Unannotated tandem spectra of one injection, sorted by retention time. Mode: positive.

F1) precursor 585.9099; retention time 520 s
strong (>30%): 585.9097 558.0159 227.2039 117.0896
medium (5-30%): 583.3880 582.8785 582.3821 569.4038 487.3259 476.0061 409.7577 345.3532 331.1790 287.9507 248.9168 233.1729 230.1616 227.0880 215.0915 208.1001 207.2078 199.1691 183.1709 175.1332 173.1403 171.1370 115.1053 109.1007

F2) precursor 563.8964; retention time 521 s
strong (>30%): 561.3174 310.3096 282.2808 227.1969 117.0908
medium (5-30%): 562.3330 561.3770 561.2640 560.5370 560.3882 507.4610 503.4504 467.4628 327.3257 310.2498 309.3647 255.2304 228.2019 199.1664 175.1310 155.1478 155.1056 135.1022 133.0835 131.0681 109.0987 95.0781 85.0639

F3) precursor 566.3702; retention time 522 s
strong (>30%): 566.3749 227.1991
medium (5-30%): 563.3632 328.3340 311.2942 310.3093 284.2880 282.2769 265.2538 255.2307 228.2058 183.1732 171.1375 149.1301 146.1138 133.0864 117.0907 95.0832 87.0420
weak (<5%): 564.3545 563.8951 371.2325 310.2629 237.1588 157.1022 121.1020 117.0529 99.0817

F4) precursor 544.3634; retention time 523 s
strong (>30%): 544.3594
medium (5-30%): 542.5381 541.5342 541.4086 541.3325 523.4302 503.3644 493.9957 483.2620 307.1897 284.8148 240.8901 227.1981 213.1098 183.1699 175.1291 99.0793 81.0300
weak (<5%): 542.3723 474.0033 410.7646 367.1344 254.9149 229.2197 227.1328 204.1762 199.1669 157.1193

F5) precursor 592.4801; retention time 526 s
strong (>30%): 592.4833 310.3081 255.2316 227.1996 199.1674 171.1369 117.0894
medium (5-30%): 589.4636 589.3955 575.4527 311.2997 309.3398 256.2347 233.1720 228.2005 175.1327 173.1522 172.1388 115.1086 87.0423
weak (<5%): 590.4650 349.2731 312.3375 291.2182 209.0135 199.9187 146.1069 115.0781

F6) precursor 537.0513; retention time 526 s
strong (>30%): 282.2796
medium (5-30%): 535.3357 534.3894 496.2931 488.3346 479.3975 447.2858 430.2436 390.2197 340.2356 313.2048 312.3004 299.2830 284.2871 283.2793 281.2919 228.1725 204.1558 175.1320 166.1250 163.1490 157.1227 151.0214 134.0777 133.0807 117.0875
weak (<5%): 430.2962 256.2606

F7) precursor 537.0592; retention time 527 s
strong (>30%): 282.2785 117.0922
medium (5-30%): 535.3236 534.4582 534.3789 527.8029 518.4105 476.0034 445.2705 411.2648 372.0987 370.1261 310.3047 299.3017 284.2450 283.2828 283.2320 281.2945 251.0470 244.1576 205.1901 193.1394 175.1373 118.0949 115.0735 101.0942 87.0457 83.0860

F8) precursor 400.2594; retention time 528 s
strong (>30%): 299.1594 199.0721
medium (5-30%): 400.2593 300.1674 200.0729 143.0088 101.0958 83.0842
weak (<5%): 343.1981 311.3311 302.1015 244.1030 243.0970 191.1411 144.0126 141.0811 111.1092 102.1000 85.0993

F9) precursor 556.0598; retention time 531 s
strong (>30%): 554.4101 553.4112
weak (<5%): 554.3215 554.2403 553.2557 445.2924 430.2878 326.2156 256.1528 233.1762 221.1493 215.1570 205.1051 175.1368 157.1135 133.0984 117.0904 89.0623

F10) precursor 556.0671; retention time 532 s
strong (>30%): 554.4116 553.4062
medium (5-30%): 553.8544 291.2181 244.1673 215.1437 203.1245 133.0829 117.0884
weak (<5%): 554.3508 536.5051 509.4194 505.3470 485.3002 433.3094 331.2188 262.2261 251.1945 206.1414 185.1140 175.1394 175.0990 157.1212 157.1007 124.0770 87.0419 81.0290 79.0219

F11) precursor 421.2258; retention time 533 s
strong (>30%): 321.1443 251.2295 227.1972 221.0563 205.1130 182.1002 177.1125 159.1291 151.0295 147.1152 146.9749 107.0696
medium (5-30%): 419.2526 377.3263 377.2033 374.3862 322.1527 245.2247 177.1579 149.0245 89.0539

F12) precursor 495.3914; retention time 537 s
strong (>30%): 98.9836
medium (5-30%): 493.3898 465.8264 450.3723 436.3586 435.3582 310.3138 286.2695 285.1857 269.8122 268.1697 267.1561 266.9554 255.2335 203.1245 200.9237 173.1349 155.0837 137.0057 109.1009 101.0691 95.0815

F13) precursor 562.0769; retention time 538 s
strong (>30%): 310.3080 282.2785
medium (5-30%): 560.3812 559.3796 327.3394 311.3082 309.3221 299.3022 283.2786 281.2968 233.1724
weak (<5%): 549.7742 516.3306 429.2961 429.2588 427.3703 424.7333 361.2749 347.2729 347.1659 283.6888 255.2664 239.1583 227.2053 190.9024 178.9540 175.1392 171.1367

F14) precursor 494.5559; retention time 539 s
strong (>30%): 98.9835
medium (5-30%): 494.5528 473.2729 436.3550 435.3609 284.2660 268.1713 267.2961 267.1684 224.0624
weak (<5%): 476.3489 422.2246 339.0603 286.1751 283.1694 264.2531 80.9460

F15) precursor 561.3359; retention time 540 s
strong (>30%): 559.3790 310.3094 282.2796
medium (5-30%): 327.3390 311.3086 309.3261 299.3007 281.2939 186.1142 124.0865
weak (<5%): 559.4716 558.6760 500.3260 482.1113 389.2613 347.2399 325.3091 291.3041 282.1970 249.1690 243.1576 225.1789 223.1672 215.1455 185.1141 117.0898 115.0703 99.0777

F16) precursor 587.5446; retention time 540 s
strong (>30%): 587.5484
medium (5-30%): 585.4551 585.3990 583.8699 558.0198 546.3235 475.3337 475.1841 421.2294 418.2553 413.9786 390.3322 375.3498 367.2686 352.7799 352.2563 345.2057 306.1487 288.9274 285.9495 285.8155 199.1314 191.1056 117.0957 89.0559 83.0814
weak (<5%): 193.1423 85.1027

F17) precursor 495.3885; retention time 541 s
strong (>30%): 98.9834
medium (5-30%): 457.3429 437.3727 436.3712 435.3655 375.3350 283.1905 267.1745
weak (<5%): 477.3183 475.3795 474.1756 466.3748 465.2975 460.4314 401.7587 393.3886 392.8127 325.0810 316.2379 312.2445 236.2401 215.1680 162.9051 139.0246 133.0818 126.1317 99.9871 87.0438

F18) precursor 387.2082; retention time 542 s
strong (>30%): 385.3478 385.2847 341.1889 341.1669 225.0381 217.1098 189.1276 135.1225 127.0035 121.0609 112.1206 98.9818 89.0601 83.0856

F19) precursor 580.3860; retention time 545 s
strong (>30%): 580.3875 255.2284
medium (5-30%): 576.4482 564.5665 423.2874 422.8303 389.2447 360.2474 324.2861 311.3130 310.3244 299.3252 282.2818 278.7007 256.2318 243.1608 233.1788 229.1491 228.9778 227.2041 204.1295 186.1235 180.1929 177.1159 175.1339 170.8219 117.0909 115.0721

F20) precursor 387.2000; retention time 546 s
strong (>30%): 387.1973
medium (5-30%): 385.3511 385.2587 370.2509 341.1864 283.2589 231.1852 231.0726 225.0469 204.0893 131.0612
weak (<5%): 286.0097

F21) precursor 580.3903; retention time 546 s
strong (>30%): 580.3904
medium (5-30%): 578.4160 577.9172 577.3940 570.1022 564.5502 429.2838 389.2796 351.2260 344.9007 331.2276 300.2304 299.3093 283.2628 279.2223 247.1602 233.1768 229.1324 227.2013 215.1473 186.1208 185.1154 175.1328 157.1188 157.1023 139.9314 117.0920 81.0287

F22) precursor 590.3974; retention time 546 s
strong (>30%): 588.5503 587.5493
medium (5-30%): 590.3888 588.3896 571.4651 497.7663 421.1218 417.1278 367.2691 366.2849 352.2557 312.3029 311.2944 310.3122 309.3361 295.1901 280.3023 273.1819 267.1753 255.2338 247.8274 205.1652 177.1229 173.1556 158.0726 118.0896 109.0948 89.0596

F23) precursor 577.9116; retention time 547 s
strong (>30%): 575.4080 282.2773 186.1266 175.1342 118.0971 117.0896
medium (5-30%): 576.3743 575.9760 575.3562 482.2640 476.3412 324.2919 312.3264 312.2957 311.3082 308.2968 296.9306 291.2116 273.1805 259.8446 256.1707 255.1521 244.1774 233.1812 227.1961 215.1568 215.1364 131.8661

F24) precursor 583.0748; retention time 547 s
strong (>30%): 580.8932 580.3905 558.0214 81.0309
medium (5-30%): 581.5575 581.3801 580.8224 580.5385 580.2560 566.4548 505.3070 324.3162 312.3059 302.2127 296.2608 295.2816 286.8612 282.2774 273.6950 273.1841 267.1728 255.1616 229.0670 186.1242 157.1003 124.1216 117.0903 115.0750

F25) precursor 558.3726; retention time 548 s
strong (>30%): 558.3758 227.1942 124.0852
medium (5-30%): 556.3672 555.4258 554.4240 541.4046 515.3167 457.2635 447.2545 426.1831 391.1965 381.3291 348.2196 300.0722 235.1589 215.1524 204.0295 190.9008 145.0818 135.0755 134.0886 125.0932 117.0910 115.0750 89.0611 87.0426 81.0310

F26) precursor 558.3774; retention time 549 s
strong (>30%): 558.3806 556.3803 124.0876 87.0430
medium (5-30%): 555.9185 555.4299 555.2265 547.8887 515.3182 473.3385 411.3145 401.8058 389.0674 328.2025 321.2082 310.3183 283.1388 267.1728 227.2033 221.1380 215.0935 203.1240 175.1342 167.0742 146.1136 145.0833 127.0376 125.0906

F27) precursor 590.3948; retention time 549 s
strong (>30%): 590.3978 588.5557 587.5461
medium (5-30%): 588.3699 587.4076 587.0535 552.1458 544.8279 475.9931 419.1357 398.1131 351.2244 349.2529 311.3122 310.2999 279.2781 217.1816 215.1310 213.1120 207.1180 202.1655 194.1626 175.1299 117.0911 116.9450 115.0835 87.0400 81.0270

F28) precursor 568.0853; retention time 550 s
strong (>30%): 566.5717 565.5665 311.3138 310.3102 282.2781
medium (5-30%): 327.3358 309.3239 299.3044 283.2835 281.2933 175.1345 117.0890
weak (<5%): 565.5142 328.3376 312.3259 300.3105 284.2828 233.1985

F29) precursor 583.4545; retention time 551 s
strong (>30%): 583.4545 581.4396
medium (5-30%): 581.5228 580.5368 580.4810 580.3853 558.0154 524.2364 487.3481 370.9570 367.3599 289.2815 282.2728 280.3064 267.1705 253.1053 243.0694 242.1500 215.1407 214.1333 175.1343 144.0692 137.1090 117.0896 115.0762
weak (<5%): 539.8200 368.3482 99.0797

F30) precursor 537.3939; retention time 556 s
strong (>30%): 282.2778 277.1397
medium (5-30%): 535.3273 470.3327 469.3275 414.2691 413.2669 412.2965 411.2877 374.0572 355.2203 355.1438 299.3071 283.2845 281.2990 276.1620 250.2485 221.1182 221.0791 205.0794 203.0691 198.9070 165.0547 155.0458 115.0739 98.9857 97.1051 87.0428

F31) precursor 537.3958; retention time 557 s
strong (>30%): 413.2715 282.2762 203.0688
medium (5-30%): 523.3594 518.4600 479.3392 469.3361 458.7936 414.2691 411.2828 345.2492 343.2096 327.2202 299.3303 299.3039 289.1263 283.2760 281.2976 277.1412 265.2766 222.0828 221.0834 220.1006 204.0675 198.9065 165.0567 161.0564 149.0470

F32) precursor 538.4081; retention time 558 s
strong (>30%): 282.2779
medium (5-30%): 538.4125 479.3138 475.2542 472.5026 469.3253 413.2530 411.3033 283.2772 281.2917 277.1384 277.1034 264.2688 259.1419 257.2478 256.2633 232.9699 226.1899 221.0751 204.0729 203.0694 199.1726 198.9072 198.8812 185.0598 163.0413 133.0816 87.0445

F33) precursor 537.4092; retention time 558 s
strong (>30%): 537.4093
medium (5-30%): 413.2642 300.3162 299.3053 282.2769 281.2975 277.1443
weak (<5%): 535.3363 534.3676 523.4199 482.3280 477.3394 414.2820 411.2896 377.9682 357.2313 340.2939 337.2259 319.2097 278.1404 275.1646 263.9438 223.0981 221.0785 219.1008 117.0896 107.0857 99.1183

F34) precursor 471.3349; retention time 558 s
strong (>30%): 471.3305
medium (5-30%): 469.3575 453.2831 426.0464 410.1836 386.0193 359.3450 357.1505 283.2665 230.2454 95.0835
weak (<5%): 426.3177 277.2118 198.1812

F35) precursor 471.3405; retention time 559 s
strong (>30%): 469.3313 469.0811 468.3912 468.3452 432.4267 401.7772 327.2054 175.1282 165.1009 162.9018 145.0870 98.9817

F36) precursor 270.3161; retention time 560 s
strong (>30%): 254.2432 126.1343 102.0878

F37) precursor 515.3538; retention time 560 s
strong (>30%): 515.3523
medium (5-30%): 513.5439 513.4700 513.3386 513.2809 512.5117 512.3868 493.9873 471.3044 457.3406 455.4621 399.2588 367.0719 321.0812 311.2838 290.8381 288.2251 283.2571 228.2025 227.2024 227.1562 211.1201 195.0382 127.1134 115.0738 95.0855 90.9655
weak (<5%): 513.4036

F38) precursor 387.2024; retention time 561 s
strong (>30%): 387.1986
medium (5-30%): 385.3500 385.2849 385.2551 371.2332 117.0941 113.1059
weak (<5%): 385.1852 371.3705 340.1587 322.3230 300.0561 254.2481 193.1953 112.0621 95.0135

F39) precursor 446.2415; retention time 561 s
strong (>30%): 446.2390 444.3374 443.3326 400.2502 399.2507
medium (5-30%): 444.2451 443.2934 442.7229 401.2489 386.3581 360.0207 300.1601 299.1580 296.2074 283.1516 275.0369 255.2252 247.9895 203.1414 203.1048 199.0718 187.0303 177.1131 165.0949 165.0181 153.1670 133.0682 107.9648

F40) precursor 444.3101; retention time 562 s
strong (>30%): 400.2448 399.2455 299.1603
medium (5-30%): 442.2451 441.2959 429.2363 425.2368 424.4029 390.3098 376.0631 371.2089 349.7736 305.8927 267.1898 243.1037 232.1608 213.2075 212.2081 199.0734 176.0647 165.1575 152.0561 145.0979 136.0405 124.9954 117.0859 99.0462 83.0893

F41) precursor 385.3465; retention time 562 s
strong (>30%): 385.3506
medium (5-30%): 383.3600 383.3304 383.2781 381.9974 367.3221 361.8451 353.2253 343.1868 341.1853 339.3224 338.3341 324.3236 283.1528 277.2826 227.1297 219.2116 189.1331 184.0689 163.1495 123.0799 121.1022 97.0486 87.0423 83.0844
weak (<5%): 281.9544

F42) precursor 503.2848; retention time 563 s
strong (>30%): 503.2790
medium (5-30%): 501.3678 303.1410 270.2480 233.1685 117.0587 102.1208 101.0744 97.0558 87.0418
weak (<5%): 501.5050 501.3292 500.3700 483.3898 385.2185 309.8293

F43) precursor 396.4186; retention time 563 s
strong (>30%): 396.4150 299.1615 199.0724
medium (5-30%): 394.3149 275.1429 271.1288 269.1560 265.1056 243.1035 200.1999 154.0393 125.1232 101.0978 98.9766 89.0589

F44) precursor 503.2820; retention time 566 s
strong (>30%): 503.2814
medium (5-30%): 501.3293 501.1849 458.2737 437.1924 310.9015 284.2692 157.1247 142.9336 131.0657
weak (<5%): 500.4633 481.0135 459.2830 443.3292 400.2340 354.2432 212.0669 197.0813

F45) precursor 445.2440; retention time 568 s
strong (>30%): 445.2401 443.3349 443.2988
medium (5-30%): 443.3979 400.2329 399.2416 374.9719 319.0254 311.1947 307.1906 299.1535 263.1911 221.1292 199.0698 189.0920 165.0812 148.0706 143.0102 98.9797 87.0417
weak (<5%): 429.3509 427.3623

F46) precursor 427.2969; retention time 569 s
strong (>30%): 427.3030
medium (5-30%): 425.3801 386.3447 385.3229 178.1230 171.0820 165.0923
weak (<5%): 424.3796 389.2369 385.3527 367.2918 365.1952 317.2501 285.8120 257.2175 211.1020 176.0852 98.9846 90.9784

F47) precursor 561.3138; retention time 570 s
strong (>30%): 561.3160 559.3835
medium (5-30%): 559.5098 516.3223 515.3162 511.3550 457.2801 450.9654 423.3802 415.2227 412.2729 379.3696 327.3344 310.3094 309.3239 299.3494 296.2098 282.2795 264.2645 237.2233 180.8571 166.0894 165.1145 124.0866 117.0915 88.0469 79.0558
weak (<5%): 107.9687

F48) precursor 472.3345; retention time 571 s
strong (>30%): 472.3283 98.9831
medium (5-30%): 470.3019 469.3027 453.3333 452.3674 432.9992 429.3243 335.0022 275.1046 203.0533 189.1568 177.1136 116.9917

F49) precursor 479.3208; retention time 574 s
strong (>30%): 479.3237 98.9829
medium (5-30%): 477.4081 476.2889 459.2873 436.3539 435.3582 422.2291 421.2392 400.2959 359.1989 311.2607 311.1183 311.0116 309.1658 308.1936 285.9827 283.2294 283.1711 256.2550 252.9664 217.1025 207.1022 205.1172 157.1190 124.9360 116.9827 89.0588

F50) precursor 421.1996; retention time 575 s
strong (>30%): 321.1447 221.0536 203.0450 146.9809
medium (5-30%): 322.1532 277.2043 273.1826 227.1962 195.8500 147.9826 141.0854 120.9622 111.1163

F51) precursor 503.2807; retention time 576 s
strong (>30%): 503.2821
medium (5-30%): 501.3745 501.3419 459.3224 457.2836 421.2340 399.2296 353.2301 339.1010 333.9924 333.0447 311.1427 296.1257 275.1143 202.0822 187.0633 153.0519 107.9670 102.0732 101.0678 88.0401

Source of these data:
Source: Homo sapiens
Instrument: maXis
Study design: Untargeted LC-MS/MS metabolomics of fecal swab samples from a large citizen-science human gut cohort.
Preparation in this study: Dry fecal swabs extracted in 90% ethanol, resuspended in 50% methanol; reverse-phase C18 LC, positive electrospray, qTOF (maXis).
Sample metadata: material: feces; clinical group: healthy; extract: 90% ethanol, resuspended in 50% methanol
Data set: AmericanGut3K dataset
